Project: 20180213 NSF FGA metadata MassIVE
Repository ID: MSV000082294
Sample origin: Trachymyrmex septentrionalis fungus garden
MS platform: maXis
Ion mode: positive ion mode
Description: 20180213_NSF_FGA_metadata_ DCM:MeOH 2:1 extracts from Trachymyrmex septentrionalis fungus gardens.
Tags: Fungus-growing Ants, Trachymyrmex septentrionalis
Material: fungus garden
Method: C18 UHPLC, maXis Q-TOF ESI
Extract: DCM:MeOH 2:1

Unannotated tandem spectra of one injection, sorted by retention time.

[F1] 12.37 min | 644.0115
{"MZ": [113.068, 115.080, 133.090, 134.092, 203.889, 293.846, 320.829, 344.717, 383.125, 448.842, 457.862, 495.733, 537.984, 644.008],
 "ab": [108, 112, 140, 136, 111, 93, 89, 99, 99, 91, 128, 95, 92, 1000]}

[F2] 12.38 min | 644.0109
{"MZ": [165.904, 245.879, 248.873, 301.219, 335.833, 362.761, 392.787, 396.284, 399.232, 419.017, 426.791, 490.996, 613.234, 644.015],
 "ab": [119, 135, 131, 130, 110, 161, 122, 162, 108, 114, 138, 122, 107, 1000]}

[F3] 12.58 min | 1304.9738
{"MZ": [167.958, 172.907, 230.886, 622.038, 683.945, 685.969, 701.969, 702.972, 703.960, 711.960, 712.942, 713.963, 851.910, 1304.989],
 "ab": [57, 49, 75, 58, 234, 49, 1000, 186, 372, 394, 62, 158, 52, 272]}

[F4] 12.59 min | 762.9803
{"MZ": [230.886, 246.865, 519.993, 540.018, 602.028, 622.017, 677.968, 678.973, 695.977, 696.972, 705.986, 721.953, 722.970, 739.962],
 "ab": [148, 181, 146, 244, 820, 130, 966, 169, 465, 150, 146, 1000, 187, 321]}

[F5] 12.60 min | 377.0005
{"MZ": [113.965, 115.958, 115.982, 116.959, 133.984, 178.974, 196.911, 222.872, 238.980, 248.910, 266.899, 306.967, 307.976, 315.852],
 "ab": [164, 1000, 216, 170, 189, 145, 184, 162, 142, 153, 155, 148, 155, 162]}

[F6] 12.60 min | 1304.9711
{"MZ": [683.941, 684.949, 701.961, 702.114, 702.974, 703.902, 703.956, 705.989, 711.954, 712.953, 713.966, 721.960, 974.698, 1304.975],
 "ab": [108, 54, 1000, 42, 122, 47, 338, 64, 374, 146, 150, 63, 42, 322]}

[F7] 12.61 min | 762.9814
{"MZ": [340.837, 397.941, 501.999, 520.006, 540.008, 602.021, 677.963, 678.965, 695.909, 695.980, 696.980, 721.961, 722.959, 739.966],
 "ab": [105, 107, 159, 129, 317, 494, 1000, 149, 186, 499, 150, 908, 146, 214]}

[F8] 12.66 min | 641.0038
{"MZ": [210.902, 248.908, 310.846, 326.780, 469.156, 482.700, 502.652, 508.242, 540.136, 569.149, 576.282, 602.025, 602.073, 622.012],
 "ab": [229, 237, 211, 221, 198, 201, 190, 253, 208, 180, 253, 1000, 346, 190]}

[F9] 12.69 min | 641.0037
{"MZ": [248.870, 284.147, 398.768, 426.309, 426.771, 460.777, 469.692, 474.725, 494.738, 530.831, 602.022, 622.064, 637.977, 641.001],
 "ab": [187, 163, 388, 157, 146, 254, 254, 195, 155, 157, 1000, 152, 251, 152]}

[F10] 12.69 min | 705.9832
{"MZ": [214.942, 222.943, 248.894, 289.919, 432.028, 535.310, 583.007, 595.316, 607.647, 622.034, 643.934, 644.008, 645.017, 705.973],
 "ab": [93, 109, 188, 105, 98, 111, 105, 99, 94, 256, 133, 1000, 101, 189]}

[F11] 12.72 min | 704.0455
{"MZ": [244.010, 246.859, 291.934, 305.943, 349.858, 540.998, 569.116, 589.676, 603.041, 644.013, 645.008, 646.039, 659.977, 685.975],
 "ab": [111, 123, 127, 159, 127, 164, 97, 105, 107, 1000, 228, 103, 113, 122]}

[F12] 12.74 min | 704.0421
{"MZ": [161.986, 266.927, 269.930, 282.841, 319.082, 348.870, 574.255, 602.017, 622.019, 636.275, 639.978, 644.004, 645.000, 698.018],
 "ab": [83, 121, 96, 91, 89, 109, 134, 131, 289, 85, 87, 1000, 269, 88]}

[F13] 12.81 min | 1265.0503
{"MZ": [246.874, 405.018, 487.167, 602.651, 603.025, 622.039, 643.955, 644.009, 645.008, 773.960, 793.563, 812.766, 863.139, 1161.413],
 "ab": [68, 92, 61, 72, 50, 128, 143, 1000, 309, 52, 75, 71, 73, 62]}

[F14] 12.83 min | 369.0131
{"MZ": [186.872, 199.961, 229.923, 230.888, 249.966, 260.809, 260.892, 270.916, 294.820, 297.363, 309.987, 322.764, 341.229, 349.945],
 "ab": [663, 725, 837, 827, 653, 929, 918, 704, 725, 745, 1000, 847, 1000, 694]}

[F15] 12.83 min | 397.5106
{"MZ": [115.956, 133.968, 204.972, 286.981, 298.972, 307.973, 315.995, 316.977, 318.980, 328.975, 338.985, 348.988, 374.960, 393.967],
 "ab": [1000, 393, 192, 138, 163, 213, 146, 170, 206, 179, 172, 255, 137, 240]}

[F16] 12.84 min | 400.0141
{"MZ": [113.960, 115.958, 133.971, 269.934, 271.924, 274.935, 289.947, 297.976, 313.943, 333.948, 351.962, 373.963, 393.972, 397.964],
 "ab": [125, 1000, 300, 97, 70, 84, 92, 77, 70, 77, 77, 236, 112, 95]}

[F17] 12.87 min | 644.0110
{"MZ": [169.944, 314.807, 352.011, 406.849, 438.270, 455.820, 501.866, 514.709, 524.824, 602.033, 603.021, 637.976, 641.019, 644.016],
 "ab": [130, 111, 101, 133, 130, 133, 116, 132, 108, 295, 157, 162, 90, 1000]}

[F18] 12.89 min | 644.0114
{"MZ": [148.978, 268.918, 274.941, 290.797, 309.156, 317.991, 353.116, 540.007, 582.038, 601.978, 602.024, 603.036, 617.974, 644.010],
 "ab": [161, 117, 128, 115, 137, 135, 115, 152, 128, 135, 833, 171, 132, 1000]}

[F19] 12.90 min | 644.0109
{"MZ": [131.963, 312.986, 330.981, 413.013, 458.665, 518.013, 520.003, 524.864, 540.014, 602.033, 603.041, 604.005, 617.961, 644.017],
 "ab": [103, 110, 144, 97, 87, 103, 157, 101, 108, 683, 184, 122, 126, 1000]}

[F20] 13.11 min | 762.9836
{"MZ": [382.867, 487.919, 519.989, 540.008, 602.018, 622.008, 637.944, 677.953, 678.973, 695.979, 696.976, 721.950, 722.939, 739.960],
 "ab": [92, 109, 93, 98, 527, 97, 123, 1000, 120, 267, 142, 631, 116, 327]}

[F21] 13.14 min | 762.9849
{"MZ": [416.007, 482.000, 540.010, 602.019, 603.036, 622.041, 623.023, 631.939, 677.969, 695.961, 695.985, 721.952, 722.954, 739.989],
 "ab": [150, 158, 261, 721, 150, 181, 177, 156, 1000, 342, 324, 770, 259, 221]}

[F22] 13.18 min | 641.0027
{"MZ": [248.968, 288.918, 374.947, 391.901, 540.000, 541.011, 582.025, 583.030, 596.672, 601.938, 602.025, 603.035, 604.026],
 "ab": [94, 109, 107, 89, 116, 91, 141, 84, 100, 66, 1000, 109, 117]}

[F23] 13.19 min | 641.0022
{"MZ": [268.904, 374.978, 393.979, 444.972, 446.796, 453.806, 506.844, 519.987, 561.181, 567.391, 601.964, 602.021, 603.025, 620.958],
 "ab": [97, 88, 83, 65, 76, 61, 65, 57, 72, 91, 97, 1000, 307, 61]}

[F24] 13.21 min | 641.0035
{"MZ": [289.946, 300.981, 310.983, 317.906, 383.966, 424.871, 477.987, 501.774, 532.785, 559.930, 602.033, 602.106, 603.037, 641.003],
 "ab": [245, 210, 243, 213, 162, 162, 171, 249, 171, 225, 1000, 258, 234, 500]}

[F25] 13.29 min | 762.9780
{"MZ": [168.001, 404.863, 415.973, 477.986, 482.007, 540.014, 602.031, 603.022, 677.957, 693.966, 695.967, 696.008, 721.950, 722.963],
 "ab": [186, 207, 184, 198, 337, 411, 687, 325, 540, 282, 787, 309, 1000, 186]}

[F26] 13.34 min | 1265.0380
{"MZ": [472.220, 481.709, 622.023, 639.609, 644.011, 645.015, 646.013, 665.747, 675.663, 998.716, 1138.295, 1154.458, 1166.312, 1171.660],
 "ab": [59, 104, 80, 62, 1000, 306, 168, 108, 79, 98, 111, 68, 70, 82]}

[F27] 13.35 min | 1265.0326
{"MZ": [347.791, 397.307, 481.816, 561.820, 579.767, 622.009, 643.923, 644.009, 644.524, 645.004, 645.044, 681.972, 791.966, 944.257],
 "ab": [80, 111, 84, 80, 130, 98, 96, 1000, 96, 149, 181, 76, 97, 83]}

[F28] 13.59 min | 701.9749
{"MZ": [239.931, 357.065, 494.783, 495.951, 515.951, 538.014, 582.019, 601.948, 602.012, 602.047, 623.059, 644.007, 645.017, 685.971],
 "ab": [95, 110, 125, 137, 112, 110, 144, 97, 289, 252, 127, 1000, 172, 256]}

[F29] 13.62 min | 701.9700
{"MZ": [120.969, 498.808, 602.018, 602.968, 609.774, 609.900, 615.914, 623.011, 641.007, 644.009, 644.706, 645.009, 685.973, 699.956],
 "ab": [127, 94, 336, 88, 51, 97, 58, 118, 86, 1000, 72, 403, 86, 67]}

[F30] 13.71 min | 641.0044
{"MZ": [397.031, 434.248, 486.907, 488.363, 522.009, 532.763, 540.012, 553.698, 561.995, 582.012, 602.020, 603.034, 622.067, 640.996],
 "ab": [185, 108, 90, 123, 99, 123, 128, 108, 121, 110, 1000, 365, 136, 371]}

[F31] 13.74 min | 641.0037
{"MZ": [334.882, 338.826, 389.035, 435.991, 519.009, 548.233, 551.719, 559.022, 582.039, 596.797, 601.965, 602.026, 602.985, 640.999],
 "ab": [108, 60, 53, 83, 52, 78, 138, 107, 91, 73, 149, 1000, 103, 681]}

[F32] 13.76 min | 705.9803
{"MZ": [289.955, 506.687, 558.623, 580.711, 602.018, 603.027, 619.974, 622.044, 644.009, 644.987, 645.018, 645.965, 657.988, 705.986],
 "ab": [165, 87, 127, 104, 510, 130, 90, 160, 1000, 88, 125, 105, 132, 646]}

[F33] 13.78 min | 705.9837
{"MZ": [306.018, 381.802, 451.218, 472.911, 502.020, 581.126, 582.014, 584.015, 602.028, 603.027, 623.084, 644.008, 690.012, 705.982],
 "ab": [88, 86, 90, 78, 81, 93, 170, 101, 586, 89, 86, 692, 92, 1000]}

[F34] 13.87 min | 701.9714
{"MZ": [214.921, 256.970, 351.952, 495.021, 541.003, 559.918, 594.928, 602.028, 603.077, 621.997, 643.531, 644.015, 644.135, 645.002],
 "ab": [154, 113, 76, 83, 127, 73, 73, 142, 105, 104, 86, 1000, 98, 78]}

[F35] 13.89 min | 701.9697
{"MZ": [245.956, 270.869, 430.933, 455.985, 491.958, 539.099, 568.948, 602.023, 623.002, 641.000, 644.016, 645.973, 685.975, 698.018],
 "ab": [114, 112, 94, 95, 61, 97, 92, 171, 57, 60, 1000, 64, 73, 102]}

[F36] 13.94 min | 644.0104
{"MZ": [256.949, 296.931, 318.873, 333.001, 455.927, 455.982, 489.067, 562.005, 582.009, 602.033, 603.034, 619.951, 637.988, 644.011],
 "ab": [118, 110, 127, 134, 140, 78, 79, 98, 158, 583, 75, 92, 78, 1000]}

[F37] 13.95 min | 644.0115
{"MZ": [229.988, 283.978, 329.961, 370.202, 376.951, 380.909, 456.006, 494.936, 518.009, 582.040, 583.029, 602.014, 605.039, 644.009],
 "ab": [101, 95, 99, 107, 94, 94, 99, 95, 204, 96, 86, 756, 99, 1000]}

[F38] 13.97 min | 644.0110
{"MZ": [168.965, 229.935, 269.931, 271.950, 475.985, 476.027, 483.805, 518.998, 562.001, 602.026, 602.958, 619.955, 641.019, 644.010],
 "ab": [54, 47, 46, 51, 59, 49, 54, 48, 47, 610, 49, 83, 48, 1000]}
